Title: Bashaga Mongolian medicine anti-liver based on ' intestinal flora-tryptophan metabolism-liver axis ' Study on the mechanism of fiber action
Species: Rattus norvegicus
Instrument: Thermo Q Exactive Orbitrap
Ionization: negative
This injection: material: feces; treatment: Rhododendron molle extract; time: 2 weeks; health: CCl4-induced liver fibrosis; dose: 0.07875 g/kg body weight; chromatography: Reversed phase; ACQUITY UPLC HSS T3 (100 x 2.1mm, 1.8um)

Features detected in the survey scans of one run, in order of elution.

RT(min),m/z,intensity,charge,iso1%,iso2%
12.35,907.8534,2.7e4,-,-,-
12.39,558.9243,2.1e5,-,-,-
12.39,497.2941,1.9e5,-,-,-
12.39,369.3373,9.7e4,1,25,-
12.39,888.8581,9.0e4,-,-,-
12.39,142.9227,8.8e4,-,-,-
12.39,890.8550,8.6e4,-,-,-
12.39,629.5099,7.1e4,-,-,-
12.39,213.8185,6.3e4,-,-,-
12.39,507.4412,5.3e4,-,-,-
12.39,379.1570,4.6e4,-,-,-
12.42,366.9397,3.1e5,-,-,-
12.42,224.8029,1.5e5,-,-,-
12.42,368.9368,1.1e5,-,-,-
12.42,633.5056,1.1e5,-,-,-
12.42,341.2695,1.1e5,-,-,-
12.42,163.9071,1.1e5,-,-,-
12.42,123.9008,8.7e4,-,-,-
12.42,295.1748,6.4e4,-,-,-
12.42,223.7977,5.5e4,-,-,-
12.42,726.6241,4.5e4,-,-,-
12.42,106.0397,4.4e4,-,-,-
12.42,316.7389,4.2e4,-,-,-
12.42,236.9788,4.0e4,-,-,-
12.42,757.6299,3.7e4,-,-,-
12.46,118.9255,1.3e5,-,-,-
12.46,226.8007,1.0e5,-,-,-
12.46,200.9539,8.7e4,-,-,-
12.46,744.6179,8.6e4,-,-,-
12.46,362.7142,8.2e4,-,-,-
12.46,165.9050,6.5e4,-,-,-
12.46,571.4367,4.5e4,-,-,-
12.46,526.9113,4.4e4,-,-,-
12.46,676.4393,3.8e4,-,-,-
12.50,146.9707,6.5e4,-,-,-
12.50,842.7597,6.1e4,-,-,-
12.50,249.9196,5.8e4,-,-,-
12.50,211.8820,5.8e4,-,-,-
12.50,245.8890,5.6e4,-,-,-
12.50,680.3535,5.3e4,-,-,-
12.50,173.9647,4.8e4,-,-,-
12.50,485.8598,4.8e4,-,-,-
12.50,398.3719,4.7e4,-,-,-
12.53,718.5007,1.5e5,-,-,-
12.53,203.0203,1.2e5,-,-,-
12.53,397.3683,1.1e5,-,-,-
12.53,498.2973,5.6e4,-,-,-
12.57,297.2432,4.7e5,-,-,-
12.57,505.2627,1.2e5,-,-,-
12.57,162.0128,5.1e4,-,-,-
12.57,158.0349,4.2e4,-,-,-
12.57,114.0084,4.1e4,-,-,-
12.60,525.3251,2.1e5,1,31,-
12.60,137.0232,1.1e5,-,-,-
12.60,251.8221,8.1e4,-,-,-
12.60,107.0237,8.1e4,-,-,-
12.60,124.9538,7.1e4,-,-,-
12.60,133.9984,2.8e4,-,-,-
12.64,397.3321,3.5e5,1,29,-
12.64,137.9656,3.2e5,-,-,-
12.64,395.1891,2.9e5,-,-,-
12.64,449.3635,2.7e5,-,-,-
12.64,589.4797,2.5e5,1,49,-
12.64,743.6146,2.1e5,-,-,-
12.64,615.4948,1.9e5,-,-,-
12.64,136.9731,1.4e5,-,-,-
12.64,573.4841,1.3e5,-,-,-
12.64,360.7144,9.9e4,-,-,-
12.64,165.9156,9.5e4,-,-,-
12.64,230.8807,7.9e4,-,-,-
12.64,629.5098,7.0e4,-,-,-
12.64,382.9425,6.7e4,-,-,-
12.64,176.0456,6.0e4,-,-,-
12.64,699.5876,5.9e4,-,-,-
12.64,519.2413,5.8e4,-,-,-
12.67,423.3479,4.9e5,1,32,-
12.67,150.9967,4.1e5,-,-,-
12.67,220.9480,2.4e5,-,-,-
12.67,523.2728,1.6e5,-,-,-
12.67,354.2034,1.4e5,-,-,-
12.67,142.9227,1.3e5,-,-,-
12.67,141.0195,1.3e5,-,-,-
12.67,549.2893,1.2e5,-,-,-
12.67,132.0191,1.1e5,-,-,-
12.67,459.3458,1.0e5,-,-,-
12.67,438.1775,9.6e4,-,-,-
12.67,508.3237,8.7e4,-,-,-
12.67,109.0030,8.0e4,-,-,-
12.67,144.0192,8.0e4,-,-,-
12.67,150.9904,7.7e4,-,-,-
12.67,173.0207,5.0e4,-,-,-
12.67,149.9871,3.9e4,-,-,-
12.71,196.0256,1.1e5,-,-,-
12.71,167.0352,4.5e4,-,-,-
12.75,346.9301,1.1e5,-,-,-
12.75,270.9352,5.6e4,-,-,-
12.75,125.8989,2.7e4,-,-,-
12.78,617.5106,5.2e5,1,43,-
12.78,188.9031,3.5e5,-,-,-
12.78,600.5206,8.9e4,-,-,-
12.78,137.9741,6.4e4,-,-,-
12.78,601.4786,5.8e4,-,-,-
12.78,927.7375,5.5e4,-,-,-
12.82,425.3635,2.6e5,-,-,-
12.82,511.0505,1.3e5,-,-,-
12.82,199.9011,1.1e5,-,-,-
12.82,253.1443,1.1e5,-,-,-
12.82,525.2884,1.0e5,-,-,-
12.82,441.9335,9.7e4,-,-,-
12.82,511.2729,8.2e4,-,-,-
12.82,450.8802,3.4e4,-,-,-
12.89,578.9721,2.8e5,-,-,-
